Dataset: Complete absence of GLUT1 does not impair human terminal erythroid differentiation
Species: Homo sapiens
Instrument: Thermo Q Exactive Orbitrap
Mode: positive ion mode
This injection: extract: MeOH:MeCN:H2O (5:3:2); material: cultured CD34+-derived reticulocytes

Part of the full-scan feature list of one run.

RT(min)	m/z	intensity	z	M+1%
0.67	205.0473	8.2e4	-	-
0.67	247.0422	8.0e4	-	-
0.67	591.9717	8.0e4	-	-
0.67	316.0723	7.5e4	-	-
0.67	165.0546	7.4e4	-	-
0.67	124.0871	7.3e4	-	-
0.67	383.1370	7.1e4	-	-
0.67	284.0463	6.1e4	-	-
0.67	305.0005	5.4e4	-	-
0.67	292.1320	5.0e4	-	-
0.67	251.0695	4.9e4	-	-
0.67	129.0532	2.0e5	-	-
0.67	152.0317	2.0e5	-	-
0.67	320.8650	1.8e5	-	-
0.67	174.8958	1.3e5	-	-
0.67	245.0994	1.3e5	-	-
0.67	100.9889	1.1e5	-	-
0.67	354.0766	1.0e5	-	-
0.67	336.8388	9.5e4	-	-
0.67	274.0853	8.4e4	-	-
0.67	442.9697	7.8e4	-	-
0.67	226.0446	5.5e4	-	-
0.68	174.0137	2.4e5	-	-
0.68	300.8623	2.3e5	-	-
0.68	342.8470	1.8e5	-	-
0.68	283.0186	1.2e5	-	-
0.68	231.9722	9.5e4	-	-
0.68	404.8471	8.5e4	-	-
0.68	217.1046	7.9e4	-	-
0.68	160.9200	7.5e4	-	-
0.68	416.7793	5.9e4	-	-
0.68	306.8702	4.8e4	-	-
0.68	124.9376	2.6e5	-	-
0.68	382.8652	2.0e5	-	-
0.68	260.1061	1.9e5	-	-
0.68	244.8961	1.2e5	-	-
0.68	358.8208	1.2e5	-	-
0.68	344.8441	5.7e4	-	-
0.68	246.8673	3.9e4	-	-
0.68	370.7533	3.7e4	-	-
0.68	474.6906	3.3e4	-	-
0.69	140.0106	2.1e5	-	-
0.69	86.0607	7.6e4	-	-
0.69	360.8181	4.8e4	-	-
0.69	124.0394	3.0e4	-	-
0.70	398.8392	1.0e5	-	-
0.70	131.0105	4.5e4	-	-
0.70	145.0971	1.1e5	-	-
0.70	131.0816	6.3e4	-	-
0.70	98.0606	4.5e4	-	-
0.71	312.9196	2.6e4	-	-
0.71	519.1385	2.4e4	-	-
0.71	157.0607	2.3e4	-	-
0.71	422.7876	1.7e4	-	-
0.71	135.0028	2.5e5	-	-
0.71	420.8211	6.1e4	-	-
0.71	150.9768	3.7e4	-	-
0.71	294.8543	3.3e4	-	-
0.71	178.9927	1.9e4	-	-
0.72	127.0868	3.4e4	-	-
0.72	402.8024	2.8e4	-	-
0.72	129.1024	2.3e4	-	-
0.73	117.1025	1.0e5	-	-
0.73	115.0869	2.7e4	-	-
0.73	99.0922	2.4e4	-	-
0.73	75.0642	2.0e4	-	-
0.75	79.0220	3.9e4	-	-
0.75	113.1077	2.9e4	-	-
0.75	124.0525	2.5e4	-	-
0.75	185.9793	1.7e4	-	-
0.75	224.9481	1.6e4	-	-
0.75	112.0760	1.3e4	-	-
0.75	131.1180	9.0e4	-	-
0.75	200.2008	1.7e4	-	-
0.75	100.0221	1.5e4	-	-
0.75	118.0688	1.4e4	-	-
0.75	82.0659	1.1e4	-	-
0.76	88.0764	1.5e5	-	-
0.76	72.0452	5.3e4	-	-
0.77	159.0131	3.9e4	-	-
0.77	90.0920	3.7e4	-	-
0.77	89.0716	2.4e4	-	-
0.77	147.1128	1.9e4	-	-
0.77	679.1038	1.7e4	-	-
0.78	308.5819	3.0e4	-	-
0.78	613.1586	2.7e5	1	25
0.78	179.0484	2.5e5	-	-
0.78	182.0290	5.4e4	-	-
0.78	162.0218	3.1e4	-	-
0.78	636.1435	3.0e4	-	-
0.78	87.0560	2.6e4	-	-
0.78	348.0435	2.3e4	-	-
0.78	76.0227	1.9e4	-	-
0.78	116.0168	1.6e4	-	-
0.78	256.0791	1.3e4	-	-
0.79	142.1168	1.4e5	-	-
0.79	371.1009	1.1e5	-	-
0.79	179.0926	6.0e4	-	-
0.79	233.0587	4.9e4	-	-
0.79	471.9997	3.4e4	-	-
0.79	317.1961	3.2e4	-	-
0.79	347.0502	3.0e4	-	-
0.79	332.0777	2.3e4	-	-
0.79	470.1437	2.1e4	-	-
0.79	143.0678	2.1e4	-	-
0.79	133.0972	1.9e4	-	-
0.79	117.0549	1.8e4	-	-
0.79	225.0602	1.8e4	-	-
0.79	234.0970	1.8e4	-	-
0.79	238.1295	1.7e4	-	-
0.79	113.0237	1.7e4	-	-
0.79	742.1950	1.6e4	-	-
0.79	484.1158	1.5e4	-	-
0.79	148.0227	1.5e4	-	-
0.79	197.1034	1.5e4	-	-
0.79	96.0450	1.2e4	-	-
0.79	79.0424	1.1e4	-	-
0.80	320.0906	7.6e4	-	-
0.80	342.0728	2.7e4	-	-
0.80	292.1320	2.1e4	-	-
0.80	97.0766	2.0e4	-	-
0.80	85.0403	2.0e4	-	-
0.80	251.0694	1.8e4	-	-
0.80	161.0960	1.2e4	-	-
0.80	202.1800	2.5e5	1	11
0.80	100.0636	4.2e4	-	-
0.80	215.1389	1.4e4	-	-
0.81	372.5446	4.0e4	-	-
0.81	248.1490	3.8e4	-	-
0.81	140.9947	3.2e4	-	-
0.81	174.9914	2.4e4	-	-
0.81	340.5590	2.2e4	-	-
0.81	236.9980	2.0e4	-	-
0.81	741.1943	1.8e4	-	-
0.81	356.0762	1.7e4	-	-
0.81	174.9568	1.5e4	-	-
0.81	131.0472	1.5e4	-	-
0.81	171.0263	1.3e4	-	-
0.82	152.0318	2.8e5	1	6
0.82	128.9509	1.8e5	-	-
0.82	198.0971	1.6e5	1	8
0.82	172.9770	1.3e5	-	-
0.82	174.0137	1.1e5	-	-
0.82	450.0181	1.1e5	1	13
0.82	172.9563	1.0e5	-	-
0.82	180.0865	7.7e4	-	-
0.82	149.9404	7.3e4	-	-
0.82	215.0162	6.0e4	-	-
0.82	276.1011	6.0e4	-	-
0.82	208.1542	4.7e4	-	-
0.82	208.9820	3.7e4	-	-
0.82	344.0906	3.5e4	-	-
0.82	174.9534	3.4e4	-	-
0.82	143.0339	3.0e4	-	-
0.82	114.0553	2.9e4	-	-
0.82	240.1228	2.4e4	-	-
0.82	233.9819	2.3e4	-	-
0.82	293.9720	2.3e4	-	-
0.82	229.9066	2.2e4	-	-
0.82	299.0134	2.1e4	-	-
0.82	99.0141	2.1e4	-	-
0.82	162.0760	2.1e4	-	-
0.82	373.0972	2.1e4	-	-
0.82	259.0923	1.9e4	-	-
0.82	259.0211	1.9e4	-	-
0.82	354.0766	1.7e4	-	-
0.82	158.0811	1.6e4	-	-
0.82	231.0111	1.6e4	-	-
0.82	582.0604	1.6e4	-	-
0.82	424.1014	1.5e4	-	-
0.82	237.2211	1.5e4	-	-
0.82	209.0861	1.5e4	-	-
0.82	243.0838	1.5e4	-	-
0.82	142.9667	1.4e4	-	-
0.82	298.0815	1.3e4	-	-
0.82	107.0707	1.3e4	-	-
0.82	181.0830	1.2e4	-	-
0.82	115.0390	1.1e4	-	-
0.83	168.0134	6.4e4	-	-
0.83	349.1172	5.1e4	-	-
0.83	118.1229	2.7e4	-	-
0.83	204.0628	2.6e4	-	-
0.83	332.0947	2.2e4	-	-
0.83	271.9902	2.2e4	-	-
0.83	270.9663	1.8e4	-	-
0.83	168.0058	1.6e4	-	-
0.83	103.0395	1.2e4	-	-
0.84	144.9974	5.3e4	-	-
0.84	172.9924	2.2e4	-	-
0.84	301.1408	2.1e4	-	-
0.84	195.0989	1.9e4	-	-
0.84	148.9325	1.4e4	-	-
0.84	131.9298	2.4e5	-	-
0.84	208.0828	1.7e5	-	-
0.84	136.0757	1.1e5	-	-
0.84	193.9300	1.1e5	-	-
0.84	133.9269	7.5e4	-	-
0.84	123.0443	6.1e4	-	-
0.84	560.0785	4.3e4	-	-
0.84	133.9302	2.9e4	-	-
